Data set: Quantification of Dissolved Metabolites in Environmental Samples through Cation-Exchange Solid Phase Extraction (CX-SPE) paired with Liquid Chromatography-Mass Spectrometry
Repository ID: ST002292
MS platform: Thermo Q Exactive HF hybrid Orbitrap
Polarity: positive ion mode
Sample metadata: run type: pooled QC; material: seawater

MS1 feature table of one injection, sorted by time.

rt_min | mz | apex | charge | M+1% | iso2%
7.76 | 154.087 | 1.9e4 | - | - | -
7.78 | 123.103 | 6.6e4 | - | - | -
7.78 | 119.084 | 3.7e4 | - | - | -
7.78 | 430.059 | 3.5e4 | - | - | -
7.78 | 107.071 | 2.3e4 | - | - | -
7.78 | 335.160 | 2.0e4 | - | - | -
7.81 | 147.056 | 2.7e4 | - | - | -
7.81 | 641.147 | 2.6e4 | - | - | -
7.81 | 243.135 | 2.1e4 | - | - | -
7.82 | 291.113 | 5.8e4 | - | - | -
7.82 | 358.163 | 3.6e4 | - | - | -
7.82 | 189.074 | 3.2e4 | - | - | -
7.82 | 112.062 | 2.8e4 | - | - | -
7.84 | 462.143 | 3.5e4 | - | - | -
7.84 | 251.223 | 2.8e4 | - | - | -
7.84 | 659.289 | 2.8e4 | - | - | -
7.84 | 224.100 | 2.5e4 | - | - | -
7.84 | 371.230 | 2.0e4 | - | - | -
7.84 | 212.324 | 2.0e4 | - | - | -
7.85 | 284.197 | 2.6e4 | - | - | -
7.85 | 543.157 | 2.2e4 | - | - | -
7.85 | 120.081 | 2.1e4 | - | - | -
7.85 | 239.150 | 1.9e4 | - | - | -
7.85 | 280.122 | 1.9e4 | - | - | -
7.85 | 167.082 | 1.8e4 | - | - | -
7.85 | 180.045 | 1.7e4 | - | - | -
7.85 | 168.066 | 1.5e4 | - | - | -
7.87 | 299.161 | 4.5e4 | - | - | -
7.87 | 252.138 | 4.2e4 | - | - | -
7.87 | 614.250 | 2.6e4 | - | - | -
7.87 | 422.203 | 2.5e4 | - | - | -
7.87 | 235.914 | 2.1e4 | - | - | -
7.87 | 226.108 | 2.1e4 | - | - | -
7.87 | 207.124 | 2.0e4 | - | - | -
7.87 | 369.103 | 1.7e4 | - | - | -
7.88 | 216.067 | 2.5e4 | - | - | -
7.88 | 233.916 | 2.4e4 | - | - | -
7.88 | 235.108 | 2.3e4 | - | - | -
7.88 | 174.113 | 2.2e4 | - | - | -
7.90 | 463.137 | 2.5e4 | - | - | -
7.90 | 580.689 | 2.5e4 | - | - | -
7.90 | 314.018 | 2.5e4 | - | - | -
7.90 | 229.200 | 2.2e4 | - | - | -
7.90 | 292.015 | 2.0e4 | - | - | -
7.90 | 148.112 | 1.8e4 | - | - | -
7.90 | 173.093 | 1.5e4 | - | - | -
7.92 | 155.054 | 7.5e4 | - | - | -
7.92 | 97.065 | 2.1e4 | - | - | -
7.92 | 210.059 | 2.1e4 | - | - | -
7.92 | 393.291 | 1.9e4 | - | - | -
7.92 | 158.097 | 1.9e4 | - | - | -
7.93 | 313.144 | 1.9e4 | - | - | -
7.95 | 166.108 | 6.8e4 | - | - | -
7.95 | 266.124 | 4.1e4 | - | - | -
7.95 | 88.022 | 3.2e4 | - | - | -
7.95 | 456.157 | 2.8e4 | - | - | -
7.95 | 237.076 | 2.0e4 | - | - | -
7.96 | 133.072 | 2.8e4 | - | - | -
7.96 | 492.238 | 2.5e4 | - | - | -
7.96 | 78.956 | 1.8e4 | - | - | -
7.98 | 143.155 | 5.1e4 | - | - | -
7.98 | 250.942 | 2.3e4 | - | - | -
7.98 | 139.143 | 2.2e4 | - | - | -
7.98 | 153.066 | 2.0e4 | - | - | -
8.00 | 368.601 | 3.7e4 | - | - | -
8.00 | 275.278 | 2.5e4 | - | - | -
8.00 | 452.322 | 2.3e4 | - | - | -
8.00 | 416.374 | 2.0e4 | - | - | -
8.00 | 140.127 | 2.0e4 | - | - | -
8.00 | 115.095 | 2.0e4 | - | - | -
8.01 | 714.213 | 2.5e4 | - | - | -
8.01 | 407.051 | 2.1e4 | - | - | -
8.01 | 164.107 | 2.0e4 | - | - | -
8.03 | 141.034 | 2.0e4 | - | - | -
8.03 | 108.081 | 1.9e4 | - | - | -
8.03 | 258.170 | 1.6e4 | - | - | -
8.04 | 292.036 | 1.1e5 | - | - | -
8.04 | 291.070 | 1.1e5 | - | - | -
8.04 | 269.088 | 6.5e4 | - | - | -
8.04 | 475.144 | 5.0e4 | - | - | -
8.04 | 564.260 | 2.2e4 | - | - | -
8.04 | 140.959 | 1.9e4 | - | - | -
8.04 | 561.083 | 1.8e4 | - | - | -
8.06 | 474.145 | 6.9e4 | 2 | 43 | -
8.06 | 327.142 | 5.4e4 | - | - | -
8.06 | 232.062 | 5.2e4 | - | - | -
8.06 | 177.033 | 3.9e4 | - | - | -
8.06 | 145.986 | 3.1e4 | - | - | -
8.06 | 464.994 | 2.3e4 | - | - | -
8.06 | 502.159 | 2.2e4 | - | - | -
8.06 | 209.013 | 1.9e4 | - | - | -
8.06 | 198.149 | 1.9e4 | - | - | -
8.07 | 138.066 | 1.2e5 | - | - | -
8.07 | 153.103 | 1.2e5 | - | - | -
8.07 | 100.051 | 1.1e5 | - | - | -
8.07 | 189.114 | 1.1e5 | - | - | -
8.07 | 162.103 | 1.1e5 | - | - | -
8.07 | 76.076 | 1.0e5 | - | - | -
8.07 | 108.056 | 1.0e5 | - | - | -
8.07 | 144.077 | 9.8e4 | - | - | -
8.07 | 232.120 | 9.5e4 | - | - | -
8.07 | 153.077 | 9.0e4 | - | - | -
8.07 | 134.072 | 8.9e4 | - | - | -
8.07 | 137.071 | 8.0e4 | - | - | -
8.07 | 96.056 | 7.9e4 | - | - | -
8.07 | 160.108 | 7.2e4 | - | - | -
8.07 | 195.088 | 6.8e4 | - | - | -
8.07 | 121.076 | 6.4e4 | - | - | -
8.07 | 246.135 | 6.2e4 | - | - | -
8.07 | 239.150 | 6.1e4 | - | - | -
8.07 | 137.108 | 5.8e4 | - | - | -
8.07 | 157.134 | 5.5e4 | - | - | -
8.07 | 245.114 | 5.4e4 | - | - | -
8.07 | 217.108 | 5.2e4 | - | - | -
8.07 | 173.093 | 4.9e4 | - | - | -
8.07 | 244.177 | 4.8e4 | - | - | -
8.07 | 215.103 | 4.7e4 | - | - | -
8.07 | 156.991 | 4.6e4 | - | - | -
8.07 | 244.119 | 4.4e4 | - | - | -
8.07 | 102.055 | 4.1e4 | - | - | -
8.07 | 100.040 | 4.0e4 | - | - | -
8.07 | 167.118 | 4.0e4 | - | - | -
8.07 | 411.261 | 4.0e4 | - | - | -
8.07 | 403.235 | 3.5e4 | - | - | -
8.07 | 88.051 | 3.3e4 | - | - | -
8.09 | 240.123 | 1.9e4 | - | - | -
8.10 | 352.048 | 2.0e4 | - | - | -
8.10 | 67.030 | 1.8e4 | - | - | -
8.12 | 551.710 | 3.4e4 | - | - | -
8.12 | 128.071 | 2.2e4 | - | - | -
8.12 | 485.136 | 2.0e4 | - | - | -
8.12 | 108.081 | 1.9e4 | - | - | -
8.12 | 315.301 | 1.5e4 | - | - | -
8.14 | 115.095 | 2.4e4 | - | - | -
8.14 | 111.081 | 1.9e4 | - | - | -
8.15 | 78.956 | 2.6e4 | - | - | -
8.15 | 580.191 | 2.4e4 | - | - | -
8.15 | 90.056 | 2.0e4 | - | - | -
8.17 | 315.219 | 2.4e4 | - | - | -
8.17 | 198.186 | 1.8e4 | - | - | -
8.17 | 326.160 | 1.8e4 | - | - | -
8.20 | 354.994 | 2.5e4 | - | - | -
8.20 | 406.204 | 2.3e4 | - | - | -
8.20 | 226.211 | 2.0e4 | - | - | -
8.20 | 460.271 | 2.0e4 | - | - | -
8.20 | 406.057 | 1.8e4 | - | - | -
8.21 | 140.038 | 6.0e4 | - | - | -
8.21 | 314.018 | 2.5e4 | - | - | -
8.21 | 112.040 | 2.0e4 | - | - | -
8.21 | 532.722 | 1.9e4 | - | - | -
8.23 | 467.148 | 6.8e4 | - | - | -
8.23 | 505.121 | 4.4e4 | - | - | -
8.23 | 551.211 | 3.4e4 | - | - | -
8.23 | 504.125 | 3.4e4 | - | - | -
8.23 | 121.029 | 2.8e4 | - | - | -
8.23 | 757.335 | 2.1e4 | - | - | -
8.23 | 288.145 | 1.7e4 | - | - | -
8.23 | 91.042 | 1.6e4 | - | - | -
8.23 | 416.373 | 1.5e4 | - | - | -
8.23 | 180.114 | 1.4e4 | - | - | -
8.24 | 216.096 | 2.3e4 | - | - | -
8.24 | 180.045 | 2.1e4 | - | - | -
8.26 | 453.191 | 2.4e4 | - | - | -
8.26 | 140.071 | 2.2e4 | - | - | -
8.26 | 235.914 | 1.9e4 | - | - | -
8.26 | 166.054 | 1.5e4 | - | - | -
8.28 | 196.109 | 2.7e4 | - | - | -
8.28 | 226.108 | 2.2e4 | - | - | -
8.28 | 251.992 | 2.2e4 | - | - | -
8.28 | 237.077 | 2.0e4 | - | - | -
8.28 | 220.134 | 1.8e4 | - | - | -
8.28 | 174.124 | 1.7e4 | - | - | -
8.29 | 121.040 | 7.5e4 | - | - | -
8.29 | 294.033 | 5.5e4 | - | - | -
8.29 | 251.055 | 5.3e4 | - | - | -
8.29 | 469.705 | 2.7e4 | - | - | -
8.29 | 353.208 | 2.6e4 | - | - | -
8.29 | 158.165 | 2.5e4 | - | - | -
8.29 | 252.025 | 2.5e4 | - | - | -
8.29 | 112.062 | 2.4e4 | - | - | -
8.29 | 210.059 | 2.1e4 | - | - | -
8.29 | 403.235 | 1.9e4 | - | - | -
8.29 | 515.415 | 1.6e4 | - | - | -
8.31 | 463.137 | 2.6e4 | - | - | -
8.31 | 113.085 | 1.9e4 | - | - | -
8.32 | 427.155 | 2.2e4 | - | - | -
8.32 | 170.093 | 2.1e4 | - | - | -
8.32 | 275.104 | 2.1e4 | - | - | -
8.32 | 140.959 | 1.7e4 | - | - | -
8.32 | 67.030 | 1.5e4 | - | - | -
8.34 | 232.138 | 3.0e4 | - | - | -
8.34 | 212.256 | 2.5e4 | - | - | -
8.34 | 551.711 | 2.1e4 | - | - | -
8.34 | 189.020 | 1.9e4 | - | - | -
8.34 | 101.116 | 1.9e4 | - | - | -
8.35 | 133.064 | 3.1e4 | - | - | -
8.35 | 416.374 | 1.5e4 | - | - | -
8.37 | 173.071 | 2.2e4 | - | - | -
8.37 | 245.079 | 2.0e4 | - | - | -
8.37 | 410.184 | 1.5e4 | - | - | -
8.39 | 170.118 | 2.2e4 | - | - | -
8.39 | 101.108 | 1.9e4 | - | - | -
8.39 | 268.155 | 1.9e4 | - | - | -
8.39 | 154.087 | 1.5e4 | - | - | -
8.40 | 211.933 | 3.2e4 | - | - | -
8.40 | 318.171 | 2.9e4 | - | - | -
8.40 | 602.662 | 2.6e4 | - | - | -
8.40 | 154.050 | 2.6e4 | - | - | -
8.40 | 393.291 | 2.3e4 | - | - | -
8.40 | 137.108 | 2.1e4 | - | - | -
8.40 | 111.081 | 1.8e4 | - | - | -
8.40 | 460.270 | 1.6e4 | - | - | -
8.42 | 390.576 | 2.8e4 | - | - | -
8.42 | 284.197 | 2.1e4 | - | - | -
8.42 | 185.165 | 2.0e4 | - | - | -
8.42 | 258.157 | 2.0e4 | - | - | -
8.42 | 653.617 | 1.9e4 | - | - | -
8.42 | 89.080 | 1.5e4 | - | - | -
8.42 | 406.058 | 1.5e4 | - | - | -
8.43 | 335.986 | 1.1e5 | - | - | -
8.43 | 496.120 | 4.4e4 | 2 | 44 | -
8.43 | 211.294 | 4.1e4 | - | - | -
8.43 | 391.575 | 2.4e4 | - | - | -
8.43 | 437.894 | 2.1e4 | - | - | -
8.45 | 148.097 | 1.2e5 | - | - | -
8.45 | 126.896 | 8.7e4 | - | - | -
8.45 | 439.892 | 3.1e4 | - | - | -
8.45 | 407.051 | 2.4e4 | - | - | -
8.45 | 109.102 | 2.1e4 | - | - | -
8.45 | 152.071 | 1.8e4 | - | - | -
8.45 | 198.037 | 1.6e4 | - | - | -
8.45 | 652.978 | 1.6e4 | - | - | -
8.45 | 104.108 | 1.6e4 | - | - | -
8.46 | 336.327 | 6.3e4 | - | - | -
8.46 | 722.511 | 3.0e4 | - | - | -
8.46 | 158.118 | 2.0e4 | - | - | -
8.46 | 229.200 | 1.8e4 | - | - | -
8.46 | 149.060 | 1.7e4 | - | - | -
8.48 | 126.055 | 1.6e4 | - | - | -
8.48 | 648.982 | 1.5e4 | - | - | -
8.49 | 337.984 | 1.1e5 | - | - | -
8.49 | 549.072 | 1.0e5 | - | - | -
8.49 | 124.898 | 8.3e4 | - | - | -
8.49 | 547.074 | 8.2e4 | - | - | -
8.49 | 548.074 | 5.5e4 | - | - | -
8.49 | 650.980 | 3.6e4 | - | - | -
8.49 | 760.160 | 3.5e4 | - | - | -
8.49 | 163.087 | 2.9e4 | - | - | -
8.49 | 140.035 | 2.9e4 | - | - | -
8.49 | 211.868 | 1.9e4 | - | - | -
8.49 | 114.067 | 1.6e4 | - | - | -
8.51 | 455.182 | 5.6e4 | - | - | -
8.51 | 601.664 | 3.4e4 | - | - | -
8.51 | 371.093 | 2.3e4 | - | - | -
8.51 | 140.127 | 2.0e4 | - | - | -
8.51 | 312.145 | 1.8e4 | - | - | -
8.51 | 215.088 | 1.8e4 | - | - | -
8.51 | 136.076 | 1.8e4 | - | - | -
8.51 | 217.108 | 1.8e4 | - | - | -
8.51 | 185.129 | 1.6e4 | - | - | -
8.53 | 137.071 | 3.1e4 | - | - | -
8.53 | 315.158 | 2.8e4 | - | - | -
8.53 | 98.985 | 2.6e4 | - | - | -
8.53 | 401.248 | 2.5e4 | - | - | -
8.53 | 220.134 | 1.7e4 | - | - | -
8.53 | 268.155 | 1.7e4 | - | - | -
8.53 | 121.076 | 1.5e4 | - | - | -
8.54 | 497.119 | 5.1e4 | - | - | -
8.54 | 204.087 | 4.3e4 | - | - | -
8.54 | 448.194 | 2.5e4 | - | - | -
8.54 | 189.114 | 2.5e4 | - | - | -
8.54 | 185.165 | 2.1e4 | - | - | -
8.54 | 452.323 | 2.0e4 | - | - | -
8.54 | 550.075 | 2.0e4 | - | - | -
8.54 | 135.044 | 2.0e4 | - | - | -
8.54 | 212.256 | 1.9e4 | - | - | -
8.54 | 292.015 | 1.9e4 | - | - | -
8.54 | 187.122 | 1.5e4 | - | - | -
8.56 | 302.147 | 9.1e4 | - | - | -
8.56 | 379.173 | 5.4e4 | - | - | -
8.56 | 524.217 | 3.9e4 | - | - | -
8.56 | 113.060 | 2.5e4 | - | - | -
8.56 | 406.204 | 2.2e4 | - | - | -
8.56 | 76.076 | 2.0e4 | - | - | -
8.57 | 266.075 | 1.1e5 | - | - | -
8.57 | 105.045 | 1.0e5 | - | - | -
8.57 | 477.164 | 1.0e5 | - | - | -
8.57 | 244.080 | 4.9e4 | - | - | -
8.57 | 136.971 | 4.6e4 | - | - | -
8.57 | 211.933 | 2.5e4 | - | - | -
8.57 | 140.107 | 2.2e4 | - | - | -
8.57 | 150.113 | 2.2e4 | - | - | -
8.57 | 180.109 | 2.1e4 | - | - | -
8.57 | 496.222 | 1.9e4 | - | - | -
8.57 | 176.140 | 1.8e4 | - | - | -
8.57 | 453.191 | 1.7e4 | - | - | -
8.59 | 455.167 | 2.7e4 | - | - | -
8.59 | 113.054 | 2.2e4 | - | - | -
8.59 | 227.175 | 1.7e4 | - | - | -
8.59 | 235.914 | 1.7e4 | - | - | -
8.60 | 153.103 | 2.0e4 | - | - | -
8.60 | 382.201 | 2.0e4 | - | - | -
8.60 | 202.108 | 1.5e4 | - | - | -
8.62 | 318.171 | 2.8e4 | - | - | -
8.62 | 272.153 | 2.6e4 | - | - | -
8.62 | 361.603 | 1.7e4 | - | - | -
8.64 | 80.132 | 7.0e4 | - | - | -
8.64 | 244.134 | 2.4e4 | - | - | -
8.64 | 93.035 | 2.3e4 | - | - | -
8.65 | 152.071 | 2.2e4 | - | - | -
8.65 | 101.108 | 2.1e4 | - | - | -
8.67 | 103.956 | 2.1e4 | - | - | -
8.67 | 90.056 | 1.8e4 | - | - | -
8.67 | 216.067 | 1.8e4 | - | - | -
8.67 | 170.129 | 1.8e4 | - | - | -
8.67 | 139.098 | 1.5e4 | - | - | -
8.68 | 224.129 | 5.6e4 | - | - | -
8.70 | 579.689 | 3.8e4 | 2 | 52 | -
8.70 | 162.113 | 3.1e4 | - | - | -
8.70 | 614.250 | 2.5e4 | - | - | -
8.70 | 275.278 | 2.5e4 | - | - | -
8.70 | 226.108 | 1.9e4 | - | - | -
8.70 | 209.013 | 1.9e4 | - | - | -
8.70 | 182.129 | 1.7e4 | - | - | -
8.70 | 193.010 | 1.5e4 | - | - | -
8.71 | 256.059 | 6.7e4 | - | - | -
8.71 | 102.034 | 2.1e4 | - | - | -
8.71 | 284.197 | 1.8e4 | - | - | -
8.73 | 106.053 | 5.8e4 | - | - | -
8.73 | 75.094 | 1.9e4 | - | - | -
8.74 | 138.974 | 5.3e4 | - | - | -
8.74 | 127.051 | 3.1e4 | - | - | -
8.74 | 180.045 | 2.5e4 | - | - | -
8.74 | 233.916 | 2.5e4 | - | - | -
8.74 | 167.118 | 1.8e4 | - | - | -
8.74 | 200.112 | 1.6e4 | - | - | -
8.76 | 236.150 | 1.0e5 | - | - | -
8.76 | 580.688 | 3.0e4 | - | - | -
8.76 | 224.100 | 2.4e4 | - | - | -
8.76 | 88.040 | 2.2e4 | - | - | -
8.76 | 128.071 | 1.9e4 | - | - | -
8.76 | 393.291 | 1.9e4 | - | - | -
8.76 | 114.067 | 1.7e4 | - | - | -
8.78 | 340.620 | 3.7e4 | - | - | -
8.78 | 152.038 | 2.8e4 | - | - | -
8.78 | 188.129 | 2.8e4 | - | - | -
8.78 | 210.110 | 2.4e4 | - | - | -
8.78 | 250.942 | 2.3e4 | - | - | -
8.78 | 239.150 | 2.0e4 | - | - | -
8.78 | 164.107 | 2.0e4 | - | - | -
8.78 | 291.069 | 2.0e4 | - | - | -
8.78 | 91.042 | 1.9e4 | - | - | -
8.78 | 112.062 | 1.7e4 | - | - | -
8.78 | 217.108 | 1.6e4 | - | - | -
8.79 | 78.956 | 2.4e4 | - | - | -
8.79 | 212.256 | 2.3e4 | - | - | -
8.79 | 407.051 | 1.8e4 | - | - | -
8.79 | 757.337 | 1.7e4 | - | - | -
8.79 | 141.103 | 1.7e4 | - | - | -
8.79 | 84.058 | 1.5e4 | - | - | -
8.79 | 135.044 | 1.4e4 | - | - | -
8.81 | 333.170 | 8.7e4 | - | - | -
8.81 | 551.211 | 3.0e4 | - | - | -
8.81 | 237.077 | 2.5e4 | - | - | -
8.81 | 82.946 | 1.9e4 | - | - | -
8.82 | 474.145 | 8.0e4 | - | - | -
8.82 | 138.969 | 4.0e4 | - | - | -
8.82 | 448.165 | 3.6e4 | - | - | -
8.82 | 179.065 | 2.3e4 | - | - | -
8.82 | 122.032 | 2.0e4 | - | - | -
8.82 | 163.087 | 2.0e4 | - | - | -
8.82 | 212.323 | 1.7e4 | - | - | -
8.82 | 155.082 | 1.6e4 | - | - | -
8.82 | 158.166 | 1.6e4 | - | - | -
8.82 | 289.176 | 1.4e4 | - | - | -
8.84 | 167.155 | 9.7e4 | - | - | -
8.84 | 714.212 | 2.3e4 | - | - | -
8.84 | 245.079 | 2.1e4 | - | - | -
8.84 | 427.156 | 2.0e4 | - | - | -
8.84 | 208.170 | 2.0e4 | - | - | -
8.84 | 210.059 | 1.9e4 | - | - | -
8.84 | 280.122 | 1.8e4 | - | - | -
8.84 | 185.129 | 1.7e4 | - | - | -
8.85 | 467.148 | 7.1e4 | - | - | -
8.85 | 658.252 | 2.6e4 | - | - | -
8.85 | 77.043 | 2.6e4 | - | - | -
8.85 | 406.204 | 2.5e4 | - | - | -
8.85 | 153.066 | 2.0e4 | - | - | -
8.85 | 361.604 | 1.9e4 | - | - | -
8.87 | 232.138 | 3.5e4 | - | - | -
8.87 | 216.067 | 2.1e4 | - | - | -
8.87 | 126.971 | 2.0e4 | - | - | -
8.87 | 525.106 | 1.5e4 | - | - | -
8.88 | 144.928 | 3.5e4 | - | - | -
8.88 | 120.081 | 2.7e4 | - | - | -
8.88 | 275.104 | 2.0e4 | - | - | -
8.90 | 102.067 | 3.1e4 | - | - | -
8.90 | 170.093 | 2.5e4 | - | - | -
8.90 | 580.688 | 2.1e4 | - | - | -
8.90 | 182.129 | 1.6e4 | - | - | -
